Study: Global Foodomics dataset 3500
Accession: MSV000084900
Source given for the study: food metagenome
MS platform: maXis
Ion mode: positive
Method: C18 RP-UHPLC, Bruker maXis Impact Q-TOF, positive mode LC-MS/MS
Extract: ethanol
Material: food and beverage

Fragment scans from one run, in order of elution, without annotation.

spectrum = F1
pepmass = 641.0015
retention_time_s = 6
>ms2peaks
  [602.015,100]
  [603.028,52]

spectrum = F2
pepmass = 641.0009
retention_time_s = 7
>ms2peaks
  [602.023,100]
  [622.031,79]
  [328.492,53]
  [317.499,49]

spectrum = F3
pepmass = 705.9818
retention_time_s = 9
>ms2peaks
  [644.010,100]
  [705.983,40]
  [602.022,25]
  [645.019,15]
  [685.971,7]
  [84.959,6]

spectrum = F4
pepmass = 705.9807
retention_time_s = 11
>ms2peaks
  [644.007,100]
  [705.978,46]
  [602.025,16]
  [645.011,10]
  [603.031,8]
  [685.983,7]
  [622.035,6]
  [646.017,5]

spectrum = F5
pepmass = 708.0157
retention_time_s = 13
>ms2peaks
  [219.084,100]
  [191.077,69]
  [200.041,46]
  [226.951,43]
  [235.056,35]
  [242.924,33]
  [232.896,33]
  [207.050,30]
  [191.040,27]
  [203.051,26]
  [216.923,21]
  [271.077,20]
  [150.014,20]
  [285.092,19]
  [89.107,18]
  [216.015,17]
  [207.014,14]
  [234.894,14]
  [174.936,13]
  [96.922,13]
  [327.050,13]
  [317.027,11]
  [220.084,11]
  [387.173,11]
  [192.996,10]
  [90.976,10]
  [177.024,10]
  [250.867,10]
  [122.924,10]
  [248.871,9]
  [301.070,9]
  [355.055,9]
  [72.082,9]
  [219.025,9]
  [287.056,8]
  [158.964,8]

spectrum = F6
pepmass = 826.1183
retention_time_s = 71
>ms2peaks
  [622.029,100]
  [188.071,34]
  [203.052,18]
  [623.032,16]
  [205.098,15]
  [644.010,12]
  [624.030,5]
  [204.058,4]

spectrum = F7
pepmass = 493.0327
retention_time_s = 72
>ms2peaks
  [142.938,100]
  [130.065,47]
  [163.038,10]
  [131.068,9]
  [249.063,5]
  [493.039,4]
  [330.971,4]

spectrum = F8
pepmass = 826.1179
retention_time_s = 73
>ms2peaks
  [622.027,100]
  [188.071,27]
  [203.053,15]
  [623.034,13]
  [205.099,13]
  [644.008,7]
  [146.061,5]
  [189.076,4]

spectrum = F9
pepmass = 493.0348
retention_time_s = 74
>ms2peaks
  [142.938,100]
  [130.065,50]
  [493.030,13]
  [144.934,5]
  [241.010,5]
  [163.039,4]

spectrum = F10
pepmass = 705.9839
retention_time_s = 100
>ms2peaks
  [644.009,100]
  [705.983,33]
  [602.024,16]
  [645.008,11]
  [685.977,10]
  [622.038,5]

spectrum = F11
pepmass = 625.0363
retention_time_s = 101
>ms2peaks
  [622.029,100]
  [623.032,18]
  [540.006,11]
  [477.990,4]

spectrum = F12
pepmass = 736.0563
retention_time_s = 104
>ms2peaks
  [644.013,100]
  [622.030,42]
  [131.001,15]
  [645.015,13]
  [115.035,10]
  [135.004,8]
  [602.021,7]
  [623.039,6]
  [377.023,5]

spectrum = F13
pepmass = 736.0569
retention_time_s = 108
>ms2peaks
  [644.008,100]
  [622.030,28]
  [645.017,14]
  [115.036,12]
  [131.002,10]
  [377.021,8]
  [149.012,6]
  [623.039,5]

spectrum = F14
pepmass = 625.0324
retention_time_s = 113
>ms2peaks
  [622.029,100]
  [623.032,17]
  [540.006,11]
  [477.991,4]

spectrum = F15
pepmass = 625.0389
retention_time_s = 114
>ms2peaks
  [622.029,100]
  [623.032,18]
  [540.006,12]
  [477.990,4]

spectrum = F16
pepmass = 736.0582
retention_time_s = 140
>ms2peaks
  [644.007,100]
  [622.025,34]
  [645.018,24]
  [623.030,12]
  [377.016,11]
  [131.005,8]
  [149.013,7]
  [115.036,6]
  [167.022,5]
  [602.026,5]

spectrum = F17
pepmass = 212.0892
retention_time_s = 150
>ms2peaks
  [168.080,100]
  [167.074,52]
  [154.065,49]
  [84.960,22]
  [169.087,12]
  [143.072,9]
  [158.969,7]
  [196.078,7]
  [127.056,6]
  [107.050,6]
  [172.077,6]
  [115.053,5]
  [130.067,5]

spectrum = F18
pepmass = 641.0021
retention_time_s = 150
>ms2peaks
  [602.023,100]
  [603.022,37]
  [110.323,27]
  [297.491,23]

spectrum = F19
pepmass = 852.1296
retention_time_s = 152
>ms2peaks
  [231.112,100]
  [622.030,45]
  [158.096,38]
  [214.086,25]
  [232.114,15]
  [188.068,7]
  [159.097,6]
  [215.090,5]
  [644.013,5]

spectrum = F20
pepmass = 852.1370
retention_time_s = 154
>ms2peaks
  [231.113,100]
  [622.029,44]
  [158.097,27]
  [214.086,22]
  [232.116,12]
  [623.030,9]
  [188.072,8]
  [215.091,5]

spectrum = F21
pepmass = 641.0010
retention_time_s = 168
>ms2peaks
  [602.020,100]
  [603.020,37]

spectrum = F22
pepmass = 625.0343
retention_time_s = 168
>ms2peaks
  [622.029,100]
  [623.032,17]
  [540.006,11]
  [477.988,5]

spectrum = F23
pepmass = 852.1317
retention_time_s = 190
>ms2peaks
  [231.113,100]
  [622.027,71]
  [158.096,42]
  [214.087,29]
  [232.116,17]
  [188.070,10]
  [623.031,7]
  [215.090,4]

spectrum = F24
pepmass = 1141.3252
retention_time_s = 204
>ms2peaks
  [207.065,100]
  [531.170,30]
  [369.120,17]
  [208.069,11]
  [287.057,11]
  [351.108,9]
  [532.175,8]
  [175.039,4]

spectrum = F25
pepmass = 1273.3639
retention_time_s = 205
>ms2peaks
  [177.055,100]
  [501.160,44]
  [339.107,14]
  [502.162,11]
  [287.055,11]
  [178.058,9]
  [321.099,9]

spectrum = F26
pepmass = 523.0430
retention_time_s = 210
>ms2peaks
  [142.938,100]
  [492.024,26]
  [217.035,22]
  [160.077,18]
  [141.931,14]
  [130.065,8]
  [304.992,6]
  [250.016,6]
  [144.935,6]
  [177.055,5]
  [493.028,5]

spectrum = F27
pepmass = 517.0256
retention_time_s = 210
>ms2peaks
  [160.076,100]
  [130.065,49]
  [158.995,22]
  [201.006,22]
  [98.975,17]
  [237.029,15]
  [219.019,15]
  [421.104,13]
  [298.972,11]
  [145.052,11]
  [390.081,11]
  [271.040,9]
  [289.049,9]
  [342.974,8]
  [161.079,8]
  [217.015,7]
  [185.042,6]
  [316.982,6]
  [231.046,6]
  [177.008,6]
  [131.068,6]
  [332.962,5]
  [275.018,5]
  [143.001,5]
  [314.954,5]
  [301.049,5]
  [228.031,5]
  [293.026,5]
  [324.961,5]
  [170.996,5]
  [372.984,5]
  [259.047,4]
  [213.033,4]

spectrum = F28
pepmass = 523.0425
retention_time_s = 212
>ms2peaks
  [142.938,100]
  [492.024,24]
  [217.035,18]
  [141.931,17]
  [160.076,14]
  [130.065,7]
  [250.016,7]
  [493.026,6]
  [304.991,4]
  [494.025,4]
  [145.052,4]

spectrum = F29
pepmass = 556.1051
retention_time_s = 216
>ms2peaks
  [162.037,100]
  [163.040,11]
  [127.038,11]
  [159.029,8]
  [145.049,6]
  [410.088,5]
  [109.029,5]
  [231.049,4]

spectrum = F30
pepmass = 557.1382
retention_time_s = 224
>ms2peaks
  [192.048,100]
  [160.022,60]
  [193.049,14]
  [159.069,9]
  [161.024,4]
  [213.125,4]

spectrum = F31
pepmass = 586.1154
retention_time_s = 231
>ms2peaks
  [192.048,100]
  [160.022,46]
  [558.014,9]
  [193.052,9]
  [161.023,6]
  [194.042,5]

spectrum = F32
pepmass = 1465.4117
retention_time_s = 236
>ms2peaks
  [207.066,100]
  [369.118,21]
  [287.056,17]
  [193.049,15]
  [163.039,14]
  [177.056,13]
  [208.069,12]
  [693.203,9]
  [325.092,5]

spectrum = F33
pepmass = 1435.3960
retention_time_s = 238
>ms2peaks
  [177.055,100]
  [163.038,56]
  [339.108,22]
  [287.055,16]
  [325.094,11]
  [178.059,9]
  [663.200,9]
  [501.138,7]
  [145.029,5]
  [181.048,5]
  [164.042,4]

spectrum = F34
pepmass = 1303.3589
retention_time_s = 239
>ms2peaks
  [207.065,100]
  [163.039,46]
  [369.117,18]
  [193.048,14]
  [177.055,12]
  [287.057,12]
  [208.069,10]
  [175.040,8]
  [693.194,7]
  [325.092,7]
  [449.102,6]
  [181.051,5]
  [531.156,4]

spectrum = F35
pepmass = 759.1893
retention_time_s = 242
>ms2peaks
  [177.055,100]
  [207.065,73]
  [287.057,52]
  [140.068,42]
  [373.086,19]
  [539.133,16]
  [745.165,15]
  [127.039,15]
  [145.045,12]
  [145.031,11]
  [288.057,11]
  [395.062,10]
  [365.062,9]
  [454.115,9]
  [337.058,9]
  [178.057,7]
  [175.042,7]
  [85.029,7]
  [425.078,7]
  [208.066,7]
  [367.073,7]
  [449.080,7]
  [407.059,6]
  [485.096,6]
  [109.027,6]
  [487.055,6]
  [299.044,6]
  [391.072,6]
  [597.137,6]
  [363.055,6]
  [746.167,6]
  [97.025,5]
  [355.073,5]
  [301.072,5]
  [369.113,5]
  [570.122,5]

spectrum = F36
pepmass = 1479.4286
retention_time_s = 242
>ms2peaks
  [207.065,100]
  [177.055,36]
  [369.118,20]
  [208.069,11]
  [287.055,10]
  [707.218,8]
  [339.108,6]
  [178.057,5]
  [175.039,4]

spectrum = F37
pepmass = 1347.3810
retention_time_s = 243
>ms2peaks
  [207.065,100]
  [369.118,17]
  [208.069,11]
  [737.229,5]
  [175.039,4]

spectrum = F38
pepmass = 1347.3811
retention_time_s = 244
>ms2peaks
  [207.065,100]
  [369.118,13]
  [208.068,13]
  [175.040,6]
  [287.054,5]

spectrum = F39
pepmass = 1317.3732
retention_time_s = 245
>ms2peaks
  [207.065,100]
  [177.055,28]
  [369.119,16]
  [208.069,9]
  [707.219,6]
  [287.055,5]
  [175.039,5]

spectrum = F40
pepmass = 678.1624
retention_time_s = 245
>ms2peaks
  [177.054,100]
  [207.065,50]
  [287.056,32]
  [145.028,20]
  [175.039,16]
  [373.085,13]
  [487.054,8]
  [355.072,8]
  [178.057,8]
  [443.094,7]
  [377.052,7]
  [382.087,7]
  [361.025,7]
  [325.006,6]
  [425.076,6]
  [85.026,6]
  [395.060,6]
  [323.043,6]
  [539.102,6]
  [337.056,5]
  [622.035,5]
  [208.067,5]
  [569.126,5]
  [146.033,5]
  [299.047,5]
  [413.078,5]
  [419.061,5]
  [374.093,5]
  [317.051,4]
  [505.068,4]
  [356.073,4]
  [276.054,4]
  [311.051,4]
  [421.082,4]
